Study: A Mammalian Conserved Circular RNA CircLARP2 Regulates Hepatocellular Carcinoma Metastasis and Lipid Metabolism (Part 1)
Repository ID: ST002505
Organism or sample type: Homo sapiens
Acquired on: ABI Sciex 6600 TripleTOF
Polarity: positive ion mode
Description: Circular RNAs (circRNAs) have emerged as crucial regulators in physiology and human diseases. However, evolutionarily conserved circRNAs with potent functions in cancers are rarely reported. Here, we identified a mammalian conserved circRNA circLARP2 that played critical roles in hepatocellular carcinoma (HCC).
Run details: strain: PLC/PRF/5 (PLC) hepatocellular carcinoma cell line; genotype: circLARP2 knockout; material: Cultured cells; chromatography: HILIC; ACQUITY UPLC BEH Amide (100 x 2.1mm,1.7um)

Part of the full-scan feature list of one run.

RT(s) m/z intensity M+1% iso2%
646 364.2601 4.7e6 - -
646 764.5574 1.5e7 46 -
646 889.6488 1.3e7 34 -
646 1508.1628 1.3e7 89 39
646 772.5786 1.3e7 61 -
646 802.5727 1.2e7 81 -
646 742.5719 6.0e6 - -
646 840.5838 4.6e6 - -
646 752.5936 3.2e6 - -
647 1604.1972 2.0e7 101 65
647 808.6200 1.7e7 52 -
647 609.5223 1.2e7 40 -
647 1578.1790 9.8e6 90 -
647 1544.1968 8.3e6 84 -
647 1496.1595 5.5e6 - -
647 1567.1825 5.3e6 110 -
647 1630.2115 4.5e6 132 79
647 692.5548 2.9e6 - -
647 1557.1979 1.0e7 - -
647 1538.1428 6.0e6 - -
647 1516.1614 4.6e6 76 -
648 888.6461 2.2e7 - -
648 1598.2068 2.0e7 101 61
648 692.5210 1.7e7 47 -
648 844.6193 1.6e7 56 -
648 551.5021 1.2e7 45 -
648 387.2884 4.5e6 - -
648 798.5379 2.7e6 - -
649 908.6199 1.2e7 64 -
649 891.5938 1.1e7 62 -
649 816.5741 6.9e6 - -
649 745.6207 6.4e6 45 -
649 1529.1648 6.1e6 - -
649 834.6361 3.1e6 - -
649 1593.1946 2.5e6 90 -
650 834.5963 7.2e6 45 -
650 757.5565 4.6e6 - -
650 1554.1834 1.1e7 86 -
650 1583.2134 6.5e6 - -
650 1542.1782 4.2e6 - -
650 1625.2259 3.3e6 - -
650 615.5333 2.6e6 - -
651 1581.2035 8.4e6 - -
651 585.5226 5.8e6 - -
651 1609.1223 5.0e6 81 -
651 1469.0737 4.3e6 - -
651 1528.1621 4.3e6 - -
651 363.2887 3.3e6 - -
651 1468.0691 2.6e6 - -
652 1560.1924 2.9e7 96 54
652 1586.2031 9.7e6 89 60
652 848.6140 7.7e6 - -
652 1512.1304 5.9e6 - -
652 564.5333 3.7e6 - -
652 874.6296 3.6e6 - -
652 1569.1993 3.2e6 122 -
652 1540.1663 2.7e6 - -
653 1504.1297 2.8e7 96 50
653 1492.1283 2.1e7 - -
653 1478.1124 1.6e7 97 53
653 546.5233 1.3e7 43 -
653 756.5513 8.2e6 - -
653 849.6173 7.3e6 - -
653 1444.0704 6.6e6 89 -
653 1466.1093 5.2e6 - -
653 1608.2197 4.8e6 - -
653 703.5727 3.7e6 - -
653 798.5939 2.6e7 66 -
653 710.5912 1.9e7 55 16
653 728.6020 1.2e7 58 -
653 740.5175 1.2e7 40 -
653 689.5291 1.1e7 - -
653 758.5668 1.0e7 - -
653 682.4850 5.7e6 - -
654 548.5388 1.1e7 35 -
654 1532.1566 8.1e6 36 -
655 723.5091 3.0e7 52 16
655 1342.9243 1.6e7 91 48
655 1493.1319 1.4e7 50 -
655 439.2024 6.6e6 33 -
655 667.4467 5.2e6 - -
655 1325.8957 4.9e6 96 -
655 339.2887 4.4e6 - -
655 738.5422 2.9e7 48 -
655 688.5259 2.6e7 - -
655 681.4818 2.6e7 - -
655 495.2646 2.4e7 34 -
655 824.6113 1.6e7 62 -
655 751.5606 1.5e7 - -
655 1380.9804 8.2e6 73 -
655 784.5802 6.6e6 - -
655 1528.1294 5.7e6 86 -
655 547.5069 3.6e6 - -
655 707.4918 3.6e6 - -
655 282.2783 3.2e6 - -
655 327.0774 2.9e6 - -
656 756.5877 3.0e7 45 -
656 1518.1512 8.9e6 93 -
656 330.2785 3.9e6 - -
657 1531.1514 1.6e7 - -
